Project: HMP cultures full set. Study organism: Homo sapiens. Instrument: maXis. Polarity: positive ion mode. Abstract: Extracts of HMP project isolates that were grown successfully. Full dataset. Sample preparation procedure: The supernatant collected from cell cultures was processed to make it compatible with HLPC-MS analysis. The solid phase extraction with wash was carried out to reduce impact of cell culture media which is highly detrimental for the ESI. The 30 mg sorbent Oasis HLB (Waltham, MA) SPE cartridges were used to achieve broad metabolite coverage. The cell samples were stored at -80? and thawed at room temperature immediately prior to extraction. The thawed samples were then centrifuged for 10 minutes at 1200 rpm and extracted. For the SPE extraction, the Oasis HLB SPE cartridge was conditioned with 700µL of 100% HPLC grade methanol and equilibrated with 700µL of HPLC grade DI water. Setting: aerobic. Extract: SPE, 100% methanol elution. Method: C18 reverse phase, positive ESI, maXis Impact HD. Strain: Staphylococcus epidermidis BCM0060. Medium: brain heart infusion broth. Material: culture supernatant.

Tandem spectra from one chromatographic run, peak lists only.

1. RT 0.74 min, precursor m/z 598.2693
<peakList>
<Peak mz="598.267" relInt="100"/>
<Peak mz="244.126" relInt="70"/>
<Peak mz="159.083" relInt="52"/>
<Peak mz="414.200" relInt="43"/>
<Peak mz="515.223" relInt="42"/>
<Peak mz="391.688" relInt="30"/>
<Peak mz="589.262" relInt="29"/>
<Peak mz="511.251" relInt="27"/>
<Peak mz="596.295" relInt="27"/>
<Peak mz="505.230" relInt="26"/>
<Peak mz="187.070" relInt="23"/>
<Peak mz="245.132" relInt="23"/>
<Peak mz="525.221" relInt="22"/>
<Peak mz="141.063" relInt="21"/>
</peakList>

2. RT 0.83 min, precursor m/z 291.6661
<peakList>
<Peak mz="129.102" relInt="100"/>
<Peak mz="84.045" relInt="40"/>
<Peak mz="219.139" relInt="25"/>
<Peak mz="260.155" relInt="25"/>
<Peak mz="84.084" relInt="22"/>
<Peak mz="131.079" relInt="21"/>
<Peak mz="215.145" relInt="17"/>
<Peak mz="159.073" relInt="16"/>
<Peak mz="171.074" relInt="15"/>
<Peak mz="132.106" relInt="14"/>
<Peak mz="84.033" relInt="14"/>
<Peak mz="187.145" relInt="13"/>
<Peak mz="118.091" relInt="12"/>
<Peak mz="240.137" relInt="12"/>
</peakList>

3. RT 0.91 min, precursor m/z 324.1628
<peakList>
<Peak mz="210.090" relInt="100"/>
<Peak mz="272.135" relInt="74"/>
<Peak mz="292.164" relInt="59"/>
<Peak mz="164.093" relInt="38"/>
<Peak mz="183.149" relInt="35"/>
<Peak mz="269.162" relInt="32"/>
<Peak mz="229.153" relInt="30"/>
<Peak mz="301.160" relInt="19"/>
<Peak mz="200.151" relInt="17"/>
<Peak mz="178.092" relInt="15"/>
<Peak mz="183.124" relInt="10"/>
<Peak mz="201.083" relInt="10"/>
<Peak mz="112.087" relInt="9"/>
<Peak mz="213.087" relInt="9"/>
</peakList>

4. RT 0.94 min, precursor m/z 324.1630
<peakList>
<Peak mz="210.089" relInt="100"/>
<Peak mz="272.135" relInt="78"/>
<Peak mz="292.161" relInt="53"/>
<Peak mz="301.159" relInt="32"/>
<Peak mz="229.154" relInt="31"/>
<Peak mz="164.091" relInt="31"/>
<Peak mz="200.149" relInt="28"/>
<Peak mz="183.149" relInt="25"/>
<Peak mz="269.160" relInt="22"/>
<Peak mz="201.083" relInt="20"/>
<Peak mz="112.086" relInt="16"/>
<Peak mz="293.167" relInt="10"/>
<Peak mz="273.137" relInt="10"/>
<Peak mz="255.106" relInt="9"/>
</peakList>

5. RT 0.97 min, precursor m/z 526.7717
<peakList>
<Peak mz="203.104" relInt="100"/>
<Peak mz="526.773" relInt="69"/>
<Peak mz="178.134" relInt="63"/>
<Peak mz="244.129" relInt="63"/>
<Peak mz="110.070" relInt="61"/>
<Peak mz="129.102" relInt="41"/>
<Peak mz="187.109" relInt="34"/>
<Peak mz="424.720" relInt="34"/>
<Peak mz="361.196" relInt="29"/>
<Peak mz="425.724" relInt="26"/>
<Peak mz="343.201" relInt="26"/>
<Peak mz="474.253" relInt="24"/>
<Peak mz="223.159" relInt="23"/>
<Peak mz="138.063" relInt="22"/>
</peakList>

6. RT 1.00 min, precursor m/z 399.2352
<peakList>
<Peak mz="399.237" relInt="100"/>
<Peak mz="270.184" relInt="31"/>
<Peak mz="133.062" relInt="29"/>
<Peak mz="171.072" relInt="29"/>
<Peak mz="155.084" relInt="27"/>
<Peak mz="286.172" relInt="24"/>
<Peak mz="175.118" relInt="24"/>
<Peak mz="334.175" relInt="22"/>
<Peak mz="171.109" relInt="22"/>
<Peak mz="325.184" relInt="20"/>
<Peak mz="203.095" relInt="18"/>
<Peak mz="86.096" relInt="17"/>
<Peak mz="230.113" relInt="17"/>
<Peak mz="284.104" relInt="17"/>
</peakList>

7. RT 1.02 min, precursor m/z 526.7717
<peakList>
<Peak mz="373.171" relInt="100"/>
<Peak mz="526.769" relInt="47"/>
<Peak mz="203.099" relInt="40"/>
<Peak mz="374.169" relInt="28"/>
<Peak mz="110.069" relInt="21"/>
<Peak mz="468.223" relInt="15"/>
<Peak mz="524.713" relInt="13"/>
<Peak mz="178.137" relInt="13"/>
<Peak mz="411.731" relInt="12"/>
<Peak mz="525.240" relInt="11"/>
<Peak mz="440.235" relInt="11"/>
<Peak mz="341.220" relInt="11"/>
<Peak mz="144.079" relInt="10"/>
<Peak mz="223.159" relInt="10"/>
</peakList>

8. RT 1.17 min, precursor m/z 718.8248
<peakList>
<Peak mz="654.789" relInt="100"/>
<Peak mz="655.293" relInt="89"/>
<Peak mz="718.819" relInt="80"/>
<Peak mz="655.796" relInt="42"/>
<Peak mz="716.339" relInt="32"/>
<Peak mz="654.604" relInt="30"/>
<Peak mz="715.327" relInt="29"/>
<Peak mz="86.061" relInt="29"/>
<Peak mz="599.131" relInt="25"/>
<Peak mz="230.140" relInt="25"/>
<Peak mz="244.130" relInt="23"/>
<Peak mz="715.283" relInt="21"/>
<Peak mz="251.071" relInt="21"/>
<Peak mz="233.099" relInt="20"/>
</peakList>

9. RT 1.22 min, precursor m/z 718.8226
<peakList>
<Peak mz="718.824" relInt="100"/>
<Peak mz="654.797" relInt="57"/>
<Peak mz="655.280" relInt="32"/>
<Peak mz="655.792" relInt="28"/>
<Peak mz="511.253" relInt="25"/>
<Peak mz="717.229" relInt="16"/>
<Peak mz="84.088" relInt="16"/>
<Peak mz="121.074" relInt="16"/>
<Peak mz="681.329" relInt="14"/>
<Peak mz="716.347" relInt="14"/>
<Peak mz="195.005" relInt="14"/>
<Peak mz="281.095" relInt="14"/>
<Peak mz="415.165" relInt="13"/>
<Peak mz="704.669" relInt="13"/>
</peakList>

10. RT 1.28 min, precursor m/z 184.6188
<peakList>
<Peak mz="110.071" relInt="100"/>
<Peak mz="149.088" relInt="13"/>
<Peak mz="156.080" relInt="10"/>
<Peak mz="83.061" relInt="8"/>
<Peak mz="127.116" relInt="7"/>
<Peak mz="84.958" relInt="7"/>
<Peak mz="138.064" relInt="6"/>
<Peak mz="132.946" relInt="5"/>
</peakList>

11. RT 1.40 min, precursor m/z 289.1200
<peakList>
<Peak mz="229.052" relInt="100"/>
<Peak mz="167.010" relInt="69"/>
<Peak mz="196.974" relInt="65"/>
<Peak mz="168.053" relInt="62"/>
<Peak mz="198.067" relInt="54"/>
<Peak mz="200.111" relInt="54"/>
<Peak mz="171.146" relInt="52"/>
<Peak mz="175.118" relInt="52"/>
<Peak mz="177.030" relInt="52"/>
<Peak mz="169.002" relInt="50"/>
<Peak mz="252.100" relInt="50"/>
<Peak mz="253.099" relInt="48"/>
<Peak mz="83.973" relInt="46"/>
<Peak mz="122.070" relInt="46"/>
</peakList>

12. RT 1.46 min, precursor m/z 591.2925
<peakList>
<Peak mz="591.293" relInt="100"/>
<Peak mz="332.146" relInt="48"/>
<Peak mz="223.156" relInt="39"/>
<Peak mz="110.071" relInt="18"/>
<Peak mz="178.134" relInt="17"/>
<Peak mz="251.148" relInt="14"/>
<Peak mz="474.256" relInt="13"/>
<Peak mz="138.068" relInt="12"/>
<Peak mz="460.268" relInt="12"/>
<Peak mz="129.103" relInt="10"/>
<Peak mz="257.165" relInt="9"/>
<Peak mz="316.176" relInt="8"/>
<Peak mz="233.140" relInt="8"/>
<Peak mz="130.104" relInt="7"/>
</peakList>

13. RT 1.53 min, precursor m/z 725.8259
<peakList>
<Peak mz="563.771" relInt="100"/>
<Peak mz="644.792" relInt="86"/>
<Peak mz="357.190" relInt="55"/>
<Peak mz="645.291" relInt="54"/>
<Peak mz="511.251" relInt="44"/>
<Peak mz="564.268" relInt="41"/>
<Peak mz="187.105" relInt="36"/>
<Peak mz="167.078" relInt="26"/>
<Peak mz="725.836" relInt="23"/>
<Peak mz="645.799" relInt="22"/>
<Peak mz="91.040" relInt="22"/>
<Peak mz="635.792" relInt="21"/>
<Peak mz="454.219" relInt="21"/>
<Peak mz="370.170" relInt="20"/>
</peakList>

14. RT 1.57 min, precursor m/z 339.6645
<peakList>
<Peak mz="235.083" relInt="100"/>
<Peak mz="304.104" relInt="68"/>
<Peak mz="147.076" relInt="60"/>
<Peak mz="322.115" relInt="53"/>
<Peak mz="227.104" relInt="35"/>
<Peak mz="190.063" relInt="28"/>
<Peak mz="244.128" relInt="27"/>
<Peak mz="165.076" relInt="17"/>
<Peak mz="189.072" relInt="15"/>
<Peak mz="215.099" relInt="15"/>
<Peak mz="193.071" relInt="14"/>
<Peak mz="323.112" relInt="14"/>
<Peak mz="84.043" relInt="12"/>
<Peak mz="130.048" relInt="11"/>
</peakList>

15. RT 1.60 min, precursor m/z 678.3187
<peakList>
<Peak mz="678.325" relInt="100"/>
<Peak mz="304.105" relInt="86"/>
<Peak mz="235.084" relInt="50"/>
<Peak mz="322.112" relInt="29"/>
<Peak mz="190.058" relInt="23"/>
<Peak mz="244.127" relInt="23"/>
<Peak mz="193.073" relInt="17"/>
<Peak mz="435.190" relInt="16"/>
<Peak mz="236.083" relInt="14"/>
<Peak mz="294.132" relInt="13"/>
<Peak mz="305.107" relInt="13"/>
<Peak mz="218.065" relInt="13"/>
<Peak mz="221.103" relInt="12"/>
<Peak mz="417.187" relInt="11"/>
</peakList>

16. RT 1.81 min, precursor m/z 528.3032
<peakList>
<Peak mz="183.149" relInt="100"/>
<Peak mz="528.308" relInt="100"/>
<Peak mz="217.115" relInt="51"/>
<Peak mz="129.104" relInt="49"/>
<Peak mz="312.191" relInt="42"/>
<Peak mz="240.139" relInt="41"/>
<Peak mz="318.166" relInt="39"/>
<Peak mz="86.058" relInt="25"/>
<Peak mz="127.083" relInt="25"/>
<Peak mz="211.144" relInt="25"/>
<Peak mz="86.100" relInt="22"/>
<Peak mz="410.278" relInt="21"/>
<Peak mz="339.205" relInt="20"/>
<Peak mz="313.191" relInt="18"/>
</peakList>

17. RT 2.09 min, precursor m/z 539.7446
<peakList>
<Peak mz="244.127" relInt="100"/>
<Peak mz="350.191" relInt="54"/>
<Peak mz="155.084" relInt="41"/>
<Peak mz="416.220" relInt="36"/>
<Peak mz="143.080" relInt="32"/>
<Peak mz="288.082" relInt="32"/>
<Peak mz="127.085" relInt="29"/>
<Peak mz="303.179" relInt="29"/>
<Peak mz="357.177" relInt="28"/>
<Peak mz="150.097" relInt="24"/>
<Peak mz="197.092" relInt="24"/>
<Peak mz="229.133" relInt="24"/>
<Peak mz="156.078" relInt="23"/>
<Peak mz="512.240" relInt="22"/>
</peakList>

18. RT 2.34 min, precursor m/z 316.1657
<peakList>
<Peak mz="272.135" relInt="100"/>
<Peak mz="229.155" relInt="38"/>
<Peak mz="188.094" relInt="21"/>
<Peak mz="200.151" relInt="16"/>
<Peak mz="104.052" relInt="16"/>
<Peak mz="273.138" relInt="13"/>
<Peak mz="213.086" relInt="11"/>
<Peak mz="112.087" relInt="10"/>
<Peak mz="183.125" relInt="9"/>
<Peak mz="227.113" relInt="7"/>
<Peak mz="255.109" relInt="6"/>
<Peak mz="230.158" relInt="6"/>
<Peak mz="86.097" relInt="6"/>
<Peak mz="202.091" relInt="5"/>
</peakList>

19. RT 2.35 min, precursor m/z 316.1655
<peakList>
<Peak mz="272.135" relInt="100"/>
<Peak mz="229.156" relInt="34"/>
<Peak mz="104.053" relInt="26"/>
<Peak mz="183.124" relInt="22"/>
<Peak mz="112.086" relInt="20"/>
<Peak mz="213.086" relInt="16"/>
<Peak mz="188.094" relInt="14"/>
<Peak mz="273.136" relInt="14"/>
<Peak mz="255.108" relInt="13"/>
<Peak mz="84.044" relInt="10"/>
<Peak mz="227.112" relInt="9"/>
<Peak mz="202.098" relInt="8"/>
<Peak mz="200.151" relInt="8"/>
<Peak mz="141.103" relInt="8"/>
</peakList>

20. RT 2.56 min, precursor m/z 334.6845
<peakList>
<Peak mz="201.123" relInt="100"/>
<Peak mz="212.103" relInt="57"/>
<Peak mz="229.155" relInt="49"/>
<Peak mz="86.096" relInt="34"/>
<Peak mz="184.108" relInt="17"/>
<Peak mz="156.101" relInt="13"/>
<Peak mz="167.082" relInt="11"/>
<Peak mz="230.159" relInt="8"/>
<Peak mz="202.125" relInt="7"/>
<Peak mz="141.101" relInt="7"/>
<Peak mz="309.148" relInt="7"/>
<Peak mz="229.118" relInt="7"/>
<Peak mz="125.070" relInt="6"/>
<Peak mz="195.076" relInt="6"/>
</peakList>

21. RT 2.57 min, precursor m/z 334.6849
<peakList>
<Peak mz="201.124" relInt="100"/>
<Peak mz="212.103" relInt="63"/>
<Peak mz="229.155" relInt="54"/>
<Peak mz="86.096" relInt="37"/>
<Peak mz="184.105" relInt="18"/>
<Peak mz="156.101" relInt="16"/>
<Peak mz="167.083" relInt="14"/>
<Peak mz="213.107" relInt="10"/>
<Peak mz="229.119" relInt="9"/>
<Peak mz="195.079" relInt="9"/>
<Peak mz="309.154" relInt="7"/>
<Peak mz="125.070" relInt="7"/>
<Peak mz="202.127" relInt="7"/>
<Peak mz="141.100" relInt="6"/>
</peakList>

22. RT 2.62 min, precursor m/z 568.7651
<peakList>
<Peak mz="186.123" relInt="100"/>
<Peak mz="328.222" relInt="45"/>
<Peak mz="214.118" relInt="40"/>
<Peak mz="284.124" relInt="33"/>
<Peak mz="169.133" relInt="30"/>
<Peak mz="413.220" relInt="29"/>
<Peak mz="201.122" relInt="27"/>
<Peak mz="409.209" relInt="24"/>
<Peak mz="338.135" relInt="22"/>
<Peak mz="397.209" relInt="20"/>
<Peak mz="155.083" relInt="19"/>
<Peak mz="86.096" relInt="15"/>
<Peak mz="127.086" relInt="15"/>
<Peak mz="312.155" relInt="14"/>
</peakList>

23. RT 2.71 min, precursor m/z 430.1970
<peakList>
<Peak mz="430.198" relInt="100"/>
<Peak mz="380.663" relInt="55"/>
<Peak mz="381.163" relInt="17"/>
<Peak mz="310.160" relInt="12"/>
<Peak mz="198.101" relInt="4"/>
<Peak mz="279.023" relInt="4"/>
<Peak mz="239.113" relInt="4"/>
<Peak mz="158.016" relInt="4"/>
<Peak mz="381.660" relInt="4"/>
<Peak mz="281.115" relInt="3"/>
<Peak mz="86.096" relInt="3"/>
<Peak mz="84.082" relInt="3"/>
<Peak mz="221.106" relInt="3"/>
<Peak mz="236.035" relInt="3"/>
</peakList>

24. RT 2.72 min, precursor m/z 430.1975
<peakList>
<Peak mz="430.197" relInt="100"/>
<Peak mz="380.662" relInt="42"/>
<Peak mz="381.162" relInt="21"/>
<Peak mz="310.159" relInt="15"/>
<Peak mz="86.096" relInt="12"/>
<Peak mz="310.664" relInt="8"/>
<Peak mz="212.101" relInt="5"/>
<Peak mz="423.194" relInt="5"/>
<Peak mz="383.199" relInt="5"/>
<Peak mz="138.021" relInt="5"/>
<Peak mz="371.673" relInt="4"/>
<Peak mz="84.082" relInt="4"/>
<Peak mz="309.147" relInt="4"/>
<Peak mz="88.040" relInt="3"/>
</peakList>

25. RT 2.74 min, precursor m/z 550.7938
<peakList>
<Peak mz="230.111" relInt="100"/>
<Peak mz="365.216" relInt="39"/>
<Peak mz="115.959" relInt="36"/>
<Peak mz="263.144" relInt="32"/>
<Peak mz="217.125" relInt="29"/>
<Peak mz="155.083" relInt="28"/>
<Peak mz="475.656" relInt="26"/>
<Peak mz="136.074" relInt="25"/>
<Peak mz="252.137" relInt="20"/>
<Peak mz="298.075" relInt="18"/>
<Peak mz="502.579" relInt="18"/>
<Peak mz="172.082" relInt="18"/>
<Peak mz="447.440" relInt="18"/>
<Peak mz="457.164" relInt="18"/>
</peakList>

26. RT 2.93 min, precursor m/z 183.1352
<peakList>
<Peak mz="183.135" relInt="100"/>
<Peak mz="141.958" relInt="12"/>
<Peak mz="159.962" relInt="11"/>
<Peak mz="177.984" relInt="9"/>
<Peak mz="130.957" relInt="9"/>
<Peak mz="155.118" relInt="9"/>
<Peak mz="123.116" relInt="9"/>
<Peak mz="150.061" relInt="9"/>
<Peak mz="108.952" relInt="7"/>
<Peak mz="99.043" relInt="7"/>
<Peak mz="141.927" relInt="6"/>
<Peak mz="164.042" relInt="6"/>
<Peak mz="115.063" relInt="6"/>
<Peak mz="176.984" relInt="6"/>
</peakList>

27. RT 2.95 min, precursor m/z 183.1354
<peakList>
<Peak mz="183.134" relInt="100"/>
<Peak mz="141.956" relInt="20"/>
<Peak mz="176.975" relInt="17"/>
<Peak mz="161.061" relInt="16"/>
<Peak mz="82.026" relInt="14"/>
<Peak mz="88.992" relInt="13"/>
<Peak mz="161.083" relInt="12"/>
<Peak mz="106.939" relInt="12"/>
<Peak mz="90.947" relInt="11"/>
<Peak mz="129.068" relInt="11"/>
<Peak mz="109.059" relInt="11"/>
<Peak mz="118.941" relInt="11"/>
<Peak mz="131.973" relInt="11"/>
<Peak mz="158.970" relInt="11"/>
</peakList>

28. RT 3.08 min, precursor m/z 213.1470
<peakList>
<Peak mz="213.148" relInt="100"/>
<Peak mz="84.958" relInt="15"/>
<Peak mz="75.004" relInt="10"/>
<Peak mz="125.986" relInt="10"/>
<Peak mz="163.053" relInt="10"/>
<Peak mz="110.975" relInt="9"/>
<Peak mz="144.023" relInt="9"/>
<Peak mz="172.953" relInt="8"/>
<Peak mz="140.913" relInt="8"/>
<Peak mz="114.952" relInt="7"/>
<Peak mz="211.149" relInt="7"/>
<Peak mz="186.853" relInt="4"/>
</peakList>

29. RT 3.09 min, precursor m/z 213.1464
<peakList>
<Peak mz="213.148" relInt="100"/>
<Peak mz="133.008" relInt="11"/>
<Peak mz="196.066" relInt="10"/>
<Peak mz="87.098" relInt="10"/>
<Peak mz="208.063" relInt="9"/>
<Peak mz="128.949" relInt="8"/>
<Peak mz="200.046" relInt="8"/>
<Peak mz="201.939" relInt="8"/>
<Peak mz="153.069" relInt="8"/>
<Peak mz="127.028" relInt="8"/>
<Peak mz="113.966" relInt="6"/>
<Peak mz="172.978" relInt="6"/>
<Peak mz="130.052" relInt="5"/>
</peakList>

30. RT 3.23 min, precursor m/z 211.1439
<peakList>
<Peak mz="211.146" relInt="100"/>
<Peak mz="86.096" relInt="17"/>
<Peak mz="154.073" relInt="16"/>
<Peak mz="172.089" relInt="13"/>
<Peak mz="155.160" relInt="10"/>
<Peak mz="102.058" relInt="8"/>
<Peak mz="182.098" relInt="8"/>
<Peak mz="140.146" relInt="7"/>
<Peak mz="87.093" relInt="6"/>
<Peak mz="183.158" relInt="6"/>
<Peak mz="127.052" relInt="5"/>
<Peak mz="208.119" relInt="5"/>
<Peak mz="112.967" relInt="5"/>
<Peak mz="153.868" relInt="5"/>
</peakList>

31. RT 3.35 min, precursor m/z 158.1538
<peakList>
<Peak mz="158.155" relInt="100"/>
<Peak mz="128.949" relInt="15"/>
<Peak mz="137.095" relInt="13"/>
<Peak mz="128.108" relInt="11"/>
<Peak mz="145.059" relInt="11"/>
<Peak mz="105.018" relInt="10"/>
<Peak mz="135.965" relInt="9"/>
<Peak mz="116.107" relInt="8"/>
<Peak mz="133.977" relInt="8"/>
<Peak mz="153.958" relInt="8"/>
<Peak mz="128.046" relInt="8"/>
<Peak mz="86.097" relInt="8"/>
<Peak mz="140.999" relInt="7"/>
<Peak mz="106.991" relInt="7"/>
</peakList>

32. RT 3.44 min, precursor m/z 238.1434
<peakList>
<Peak mz="238.145" relInt="100"/>
<Peak mz="178.120" relInt="60"/>
<Peak mz="133.971" relInt="12"/>
<Peak mz="109.099" relInt="12"/>
<Peak mz="201.165" relInt="12"/>
<Peak mz="151.050" relInt="11"/>
<Peak mz="101.943" relInt="10"/>
<Peak mz="195.913" relInt="10"/>
<Peak mz="118.943" relInt="9"/>
<Peak mz="212.940" relInt="9"/>
<Peak mz="136.112" relInt="9"/>
<Peak mz="219.120" relInt="9"/>
<Peak mz="163.807" relInt="8"/>
<Peak mz="221.957" relInt="8"/>
</peakList>

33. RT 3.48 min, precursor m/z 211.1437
<peakList>
<Peak mz="86.097" relInt="100"/>
<Peak mz="143.998" relInt="98"/>
<Peak mz="138.124" relInt="96"/>
<Peak mz="183.140" relInt="96"/>
<Peak mz="114.092" relInt="66"/>
<Peak mz="127.092" relInt="66"/>
<Peak mz="180.078" relInt="64"/>
<Peak mz="139.125" relInt="57"/>
<Peak mz="98.071" relInt="53"/>
<Peak mz="96.996" relInt="45"/>
<Peak mz="168.977" relInt="43"/>
<Peak mz="155.170" relInt="40"/>
<Peak mz="167.974" relInt="40"/>
<Peak mz="153.062" relInt="34"/>
</peakList>

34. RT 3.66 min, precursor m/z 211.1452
<peakList>
<Peak mz="211.146" relInt="100"/>
<Peak mz="98.059" relInt="10"/>
<Peak mz="173.857" relInt="10"/>
<Peak mz="188.988" relInt="9"/>
<Peak mz="105.032" relInt="9"/>
<Peak mz="155.153" relInt="8"/>
<Peak mz="168.954" relInt="7"/>
<Peak mz="164.984" relInt="7"/>
<Peak mz="86.097" relInt="7"/>
<Peak mz="154.076" relInt="7"/>
<Peak mz="125.984" relInt="6"/>
<Peak mz="140.004" relInt="6"/>
<Peak mz="183.148" relInt="5"/>
<Peak mz="194.111" relInt="4"/>
</peakList>

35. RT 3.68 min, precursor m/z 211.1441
<peakList>
<Peak mz="211.146" relInt="100"/>
<Peak mz="98.061" relInt="20"/>
<Peak mz="183.139" relInt="12"/>
<Peak mz="86.098" relInt="8"/>
<Peak mz="111.079" relInt="8"/>
<Peak mz="127.088" relInt="7"/>
<Peak mz="182.132" relInt="7"/>
<Peak mz="166.060" relInt="6"/>
<Peak mz="138.117" relInt="6"/>
<Peak mz="125.985" relInt="5"/>
<Peak mz="150.111" relInt="5"/>
<Peak mz="192.103" relInt="5"/>
<Peak mz="154.074" relInt="3"/>
</peakList>

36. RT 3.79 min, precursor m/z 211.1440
<peakList>
<Peak mz="211.146" relInt="100"/>
<Peak mz="98.061" relInt="11"/>
<Peak mz="86.096" relInt="9"/>
<Peak mz="155.156" relInt="8"/>
<Peak mz="187.074" relInt="8"/>
<Peak mz="80.048" relInt="7"/>
<Peak mz="154.068" relInt="6"/>
<Peak mz="126.991" relInt="6"/>
<Peak mz="142.131" relInt="6"/>
<Peak mz="183.148" relInt="4"/>
</peakList>

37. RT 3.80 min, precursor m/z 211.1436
<peakList>
<Peak mz="211.146" relInt="100"/>
<Peak mz="98.060" relInt="16"/>
<Peak mz="165.142" relInt="13"/>
<Peak mz="183.146" relInt="11"/>
<Peak mz="154.076" relInt="9"/>
<Peak mz="124.008" relInt="8"/>
<Peak mz="86.102" relInt="7"/>
<Peak mz="165.985" relInt="7"/>
<Peak mz="155.058" relInt="6"/>
<Peak mz="137.033" relInt="6"/>
<Peak mz="155.160" relInt="6"/>
<Peak mz="186.922" relInt="5"/>
<Peak mz="114.088" relInt="4"/>
<Peak mz="184.149" relInt="4"/>
</peakList>

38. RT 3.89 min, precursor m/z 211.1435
<peakList>
<Peak mz="211.145" relInt="100"/>
<Peak mz="183.151" relInt="15"/>
<Peak mz="86.095" relInt="13"/>
<Peak mz="98.062" relInt="10"/>
<Peak mz="154.074" relInt="7"/>
<Peak mz="167.152" relInt="7"/>
<Peak mz="158.931" relInt="7"/>
<Peak mz="160.007" relInt="7"/>
<Peak mz="171.112" relInt="5"/>
<Peak mz="139.114" relInt="4"/>
</peakList>

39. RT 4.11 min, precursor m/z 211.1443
<peakList>
<Peak mz="211.141" relInt="100"/>
<Peak mz="86.095" relInt="18"/>
<Peak mz="114.092" relInt="17"/>
<Peak mz="194.120" relInt="16"/>
<Peak mz="169.119" relInt="10"/>
<Peak mz="154.078" relInt="7"/>
<Peak mz="183.147" relInt="7"/>
<Peak mz="90.904" relInt="7"/>
<Peak mz="98.973" relInt="7"/>
<Peak mz="141.054" relInt="6"/>
<Peak mz="166.096" relInt="6"/>
<Peak mz="138.130" relInt="6"/>
<Peak mz="155.147" relInt="5"/>
<Peak mz="125.982" relInt="5"/>
</peakList>

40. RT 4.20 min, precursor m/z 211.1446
<peakList>
<Peak mz="211.147" relInt="100"/>
<Peak mz="97.992" relInt="14"/>
<Peak mz="170.105" relInt="14"/>
<Peak mz="86.097" relInt="12"/>
<Peak mz="114.090" relInt="11"/>
<Peak mz="174.013" relInt="10"/>
<Peak mz="188.981" relInt="9"/>
<Peak mz="139.079" relInt="9"/>
<Peak mz="151.147" relInt="8"/>
<Peak mz="138.131" relInt="8"/>
<Peak mz="144.005" relInt="7"/>
<Peak mz="155.153" relInt="7"/>
<Peak mz="199.928" relInt="6"/>
<Peak mz="97.061" relInt="6"/>
</peakList>

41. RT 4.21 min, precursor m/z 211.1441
<peakList>
<Peak mz="211.145" relInt="100"/>
<Peak mz="86.094" relInt="37"/>
<Peak mz="183.147" relInt="19"/>
<Peak mz="154.072" relInt="16"/>
<Peak mz="155.153" relInt="14"/>
<Peak mz="169.984" relInt="14"/>
<Peak mz="84.959" relInt="11"/>
<Peak mz="138.115" relInt="9"/>
<Peak mz="87.098" relInt="8"/>
<Peak mz="128.989" relInt="8"/>
<Peak mz="96.083" relInt="8"/>
<Peak mz="138.129" relInt="7"/>
<Peak mz="194.110" relInt="7"/>
<Peak mz="74.932" relInt="6"/>
</peakList>

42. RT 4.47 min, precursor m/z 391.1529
<peakList>
<Peak mz="139.004" relInt="100"/>
<Peak mz="332.085" relInt="69"/>
<Peak mz="74.998" relInt="64"/>
<Peak mz="258.918" relInt="62"/>
<Peak mz="387.141" relInt="60"/>
<Peak mz="188.899" relInt="55"/>
<Peak mz="269.985" relInt="55"/>
<Peak mz="377.184" relInt="55"/>
<Peak mz="252.866" relInt="48"/>
<Peak mz="171.075" relInt="45"/>
<Peak mz="289.116" relInt="45"/>
<Peak mz="255.006" relInt="43"/>
<Peak mz="318.969" relInt="40"/>
<Peak mz="372.115" relInt="38"/>
</peakList>

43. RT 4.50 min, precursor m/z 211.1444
<peakList>
<Peak mz="211.142" relInt="100"/>
<Peak mz="170.187" relInt="12"/>
<Peak mz="125.985" relInt="11"/>
<Peak mz="164.119" relInt="8"/>
<Peak mz="98.060" relInt="8"/>
<Peak mz="183.158" relInt="8"/>
<Peak mz="168.136" relInt="7"/>
<Peak mz="86.097" relInt="7"/>
<Peak mz="114.091" relInt="6"/>
<Peak mz="195.092" relInt="4"/>
</peakList>

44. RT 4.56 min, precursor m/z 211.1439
<peakList>
<Peak mz="211.141" relInt="100"/>
<Peak mz="114.090" relInt="12"/>
<Peak mz="131.927" relInt="8"/>
<Peak mz="157.080" relInt="8"/>
<Peak mz="167.145" relInt="8"/>
<Peak mz="168.958" relInt="8"/>
<Peak mz="86.097" relInt="8"/>
<Peak mz="184.158" relInt="8"/>
<Peak mz="84.961" relInt="7"/>
<Peak mz="115.094" relInt="6"/>
<Peak mz="120.050" relInt="6"/>
<Peak mz="168.211" relInt="6"/>
<Peak mz="154.072" relInt="5"/>
</peakList>

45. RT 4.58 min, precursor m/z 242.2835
<peakList>
<Peak mz="242.286" relInt="100"/>
<Peak mz="135.040" relInt="9"/>
<Peak mz="202.039" relInt="9"/>
<Peak mz="154.066" relInt="9"/>
<Peak mz="182.094" relInt="8"/>
<Peak mz="97.101" relInt="7"/>
<Peak mz="120.082" relInt="7"/>
<Peak mz="85.101" relInt="7"/>
<Peak mz="169.086" relInt="6"/>
<Peak mz="181.980" relInt="5"/>
<Peak mz="201.082" relInt="5"/>
</peakList>

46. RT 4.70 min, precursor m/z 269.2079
<peakList>
<Peak mz="269.211" relInt="100"/>
<Peak mz="196.011" relInt="10"/>
<Peak mz="181.998" relInt="9"/>
<Peak mz="157.989" relInt="9"/>
<Peak mz="141.063" relInt="7"/>
<Peak mz="240.027" relInt="7"/>
<Peak mz="184.990" relInt="7"/>
<Peak mz="227.113" relInt="7"/>
<Peak mz="266.125" relInt="7"/>
<Peak mz="182.962" relInt="6"/>
<Peak mz="212.139" relInt="6"/>
<Peak mz="231.012" relInt="5"/>
<Peak mz="131.952" relInt="5"/>
<Peak mz="260.044" relInt="4"/>
</peakList>

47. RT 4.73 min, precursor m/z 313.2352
<peakList>
<Peak mz="313.236" relInt="100"/>
<Peak mz="84.965" relInt="5"/>
<Peak mz="236.981" relInt="4"/>
<Peak mz="169.094" relInt="4"/>
<Peak mz="260.927" relInt="4"/>
<Peak mz="291.029" relInt="4"/>
<Peak mz="311.193" relInt="4"/>
<Peak mz="235.156" relInt="3"/>
<Peak mz="284.162" relInt="3"/>
<Peak mz="86.100" relInt="3"/>
<Peak mz="238.124" relInt="3"/>
<Peak mz="212.974" relInt="3"/>
<Peak mz="176.991" relInt="3"/>
<Peak mz="233.950" relInt="3"/>
</peakList>

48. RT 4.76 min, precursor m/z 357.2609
<peakList>
<Peak mz="357.263" relInt="100"/>
<Peak mz="230.033" relInt="11"/>
<Peak mz="195.951" relInt="8"/>
<Peak mz="291.076" relInt="7"/>
<Peak mz="350.867" relInt="7"/>
<Peak mz="235.079" relInt="6"/>
<Peak mz="340.857" relInt="5"/>
<Peak mz="298.165" relInt="4"/>
</peakList>

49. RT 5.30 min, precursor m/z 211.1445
<peakList>
<Peak mz="211.146" relInt="100"/>
<Peak mz="86.095" relInt="12"/>
<Peak mz="157.108" relInt="8"/>
<Peak mz="167.151" relInt="6"/>
<Peak mz="84.049" relInt="6"/>
<Peak mz="124.109" relInt="6"/>
<Peak mz="141.029" relInt="5"/>
</peakList>

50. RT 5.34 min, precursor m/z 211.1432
<peakList>
<Peak mz="211.146" relInt="100"/>
<Peak mz="155.154" relInt="12"/>
<Peak mz="86.098" relInt="11"/>
<Peak mz="111.044" relInt="11"/>
<Peak mz="196.095" relInt="11"/>
<Peak mz="183.149" relInt="9"/>
<Peak mz="114.089" relInt="7"/>
<Peak mz="193.159" relInt="6"/>
<Peak mz="88.909" relInt="5"/>
</peakList>

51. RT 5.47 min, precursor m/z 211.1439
<peakList>
<Peak mz="211.145" relInt="100"/>
<Peak mz="183.148" relInt="11"/>
<Peak mz="138.128" relInt="11"/>
<Peak mz="164.115" relInt="10"/>
<Peak mz="185.076" relInt="10"/>
<Peak mz="98.058" relInt="9"/>
<Peak mz="168.136" relInt="8"/>
<Peak mz="86.091" relInt="7"/>
<Peak mz="136.007" relInt="6"/>
<Peak mz="166.203" relInt="4"/>
<Peak mz="181.049" relInt="3"/>
</peakList>

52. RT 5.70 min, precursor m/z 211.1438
<peakList>
<Peak mz="211.146" relInt="100"/>
<Peak mz="86.096" relInt="26"/>
<Peak mz="114.092" relInt="11"/>
<Peak mz="98.058" relInt="10"/>
<Peak mz="185.163" relInt="8"/>
<Peak mz="97.077" relInt="7"/>
<Peak mz="156.156" relInt="6"/>
<Peak mz="157.996" relInt="5"/>
<Peak mz="185.109" relInt="5"/>
</peakList>

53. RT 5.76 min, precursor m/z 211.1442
<peakList>
<Peak mz="211.147" relInt="100"/>
<Peak mz="86.097" relInt="21"/>
<Peak mz="114.919" relInt="9"/>
<Peak mz="125.985" relInt="8"/>
<Peak mz="201.066" relInt="8"/>
<Peak mz="183.144" relInt="7"/>
<Peak mz="84.961" relInt="7"/>
<Peak mz="124.111" relInt="6"/>
<Peak mz="138.124" relInt="6"/>
</peakList>

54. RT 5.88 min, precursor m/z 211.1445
<peakList>
<Peak mz="211.147" relInt="100"/>
<Peak mz="155.168" relInt="17"/>
<Peak mz="126.043" relInt="13"/>
<Peak mz="166.123" relInt="13"/>
<Peak mz="84.965" relInt="12"/>
<Peak mz="86.101" relInt="12"/>
<Peak mz="153.076" relInt="12"/>
<Peak mz="183.143" relInt="10"/>
<Peak mz="149.130" relInt="9"/>
<Peak mz="194.117" relInt="8"/>
<Peak mz="151.093" relInt="7"/>
<Peak mz="168.144" relInt="7"/>
</peakList>

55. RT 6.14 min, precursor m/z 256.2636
<peakList>
<Peak mz="256.266" relInt="100"/>
<Peak mz="171.979" relInt="15"/>
<Peak mz="102.089" relInt="11"/>
<Peak mz="196.032" relInt="11"/>
<Peak mz="220.884" relInt="11"/>
<Peak mz="83.086" relInt="10"/>
<Peak mz="89.059" relInt="9"/>
<Peak mz="182.911" relInt="9"/>
<Peak mz="88.075" relInt="8"/>
<Peak mz="228.965" relInt="8"/>
<Peak mz="208.883" relInt="8"/>
<Peak mz="119.951" relInt="7"/>
<Peak mz="138.925" relInt="7"/>
<Peak mz="112.107" relInt="6"/>
</peakList>

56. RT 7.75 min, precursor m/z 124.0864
<peakList>
<Peak mz="124.086" relInt="100"/>
<Peak mz="115.964" relInt="7"/>
</peakList>

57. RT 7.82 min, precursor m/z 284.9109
<peakList>
<Peak mz="234.902" relInt="100"/>
<Peak mz="116.970" relInt="84"/>
<Peak mz="99.108" relInt="73"/>
<Peak mz="148.960" relInt="66"/>
<Peak mz="211.094" relInt="66"/>
<Peak mz="238.253" relInt="66"/>
<Peak mz="107.087" relInt="64"/>
<Peak mz="233.898" relInt="64"/>
<Peak mz="243.863" relInt="61"/>
<Peak mz="261.898" relInt="61"/>
<Peak mz="83.085" relInt="59"/>
<Peak mz="251.908" relInt="59"/>
<Peak mz="94.945" relInt="50"/>
<Peak mz="117.960" relInt="50"/>
</peakList>

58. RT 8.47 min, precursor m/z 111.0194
<peakList>
<Peak mz="88.003" relInt="100"/>
<Peak mz="97.010" relInt="100"/>
<Peak mz="78.999" relInt="46"/>
<Peak mz="98.001" relInt="30"/>
<Peak mz="89.001" relInt="25"/>
<Peak mz="91.988" relInt="14"/>
<Peak mz="106.014" relInt="12"/>
<Peak mz="92.899" relInt="11"/>
<Peak mz="97.968" relInt="11"/>
<Peak mz="107.011" relInt="11"/>
<Peak mz="100.012" relInt="10"/>
<Peak mz="111.021" relInt="10"/>
<Peak mz="93.003" relInt="9"/>
<Peak mz="91.048" relInt="8"/>
</peakList>

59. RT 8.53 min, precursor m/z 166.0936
<peakList>
<Peak mz="166.098" relInt="100"/>
<Peak mz="120.078" relInt="66"/>
<Peak mz="124.089" relInt="36"/>
<Peak mz="125.077" relInt="16"/>
<Peak mz="121.084" relInt="15"/>
<Peak mz="123.078" relInt="15"/>
<Peak mz="131.047" relInt="10"/>
<Peak mz="121.062" relInt="9"/>
<Peak mz="79.054" relInt="8"/>
<Peak mz="148.076" relInt="8"/>
<Peak mz="126.110" relInt="8"/>
<Peak mz="109.080" relInt="7"/>
<Peak mz="136.091" relInt="7"/>
<Peak mz="121.915" relInt="5"/>
</peakList>

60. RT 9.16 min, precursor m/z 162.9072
<peakList>
<Peak mz="122.071" relInt="100"/>
<Peak mz="162.904" relInt="80"/>
<Peak mz="83.059" relInt="67"/>
<Peak mz="121.073" relInt="44"/>
<Peak mz="148.083" relInt="38"/>
<Peak mz="126.962" relInt="35"/>
<Peak mz="108.056" relInt="33"/>
<Peak mz="118.072" relInt="32"/>
<Peak mz="123.094" relInt="32"/>
<Peak mz="105.032" relInt="30"/>
<Peak mz="111.063" relInt="30"/>
<Peak mz="146.066" relInt="30"/>
<Peak mz="120.084" relInt="28"/>
<Peak mz="115.965" relInt="27"/>
</peakList>

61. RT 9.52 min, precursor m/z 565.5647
<peakList>
<Peak mz="282.280" relInt="100"/>
<Peak mz="310.311" relInt="97"/>
<Peak mz="565.571" relInt="56"/>
<Peak mz="299.308" relInt="42"/>
<Peak mz="327.337" relInt="30"/>
<Peak mz="311.311" relInt="26"/>
<Peak mz="281.298" relInt="18"/>
<Peak mz="283.286" relInt="12"/>
<Peak mz="328.338" relInt="10"/>
<Peak mz="309.331" relInt="9"/>
<Peak mz="300.309" relInt="7"/>
<Peak mz="507.104" relInt="4"/>
</peakList>

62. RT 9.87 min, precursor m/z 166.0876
<peakList>
<Peak mz="120.079" relInt="100"/>
<Peak mz="124.087" relInt="10"/>
<Peak mz="121.085" relInt="7"/>
<Peak mz="125.080" relInt="5"/>
<Peak mz="103.055" relInt="5"/>
<Peak mz="83.060" relInt="4"/>
</peakList>

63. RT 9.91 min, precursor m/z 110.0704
<peakList>
<Peak mz="110.072" relInt="100"/>
<Peak mz="97.009" relInt="20"/>
<Peak mz="98.000" relInt="13"/>
<Peak mz="88.007" relInt="9"/>
<Peak mz="100.013" relInt="6"/>
<Peak mz="106.017" relInt="6"/>
<Peak mz="77.998" relInt="5"/>
</peakList>

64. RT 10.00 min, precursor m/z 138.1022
<peakList>
<Peak mz="138.104" relInt="100"/>
<Peak mz="97.074" relInt="15"/>
<Peak mz="104.058" relInt="6"/>
<Peak mz="123.053" relInt="5"/>
<Peak mz="99.079" relInt="5"/>
<Peak mz="118.069" relInt="5"/>
<Peak mz="122.083" relInt="4"/>
</peakList>
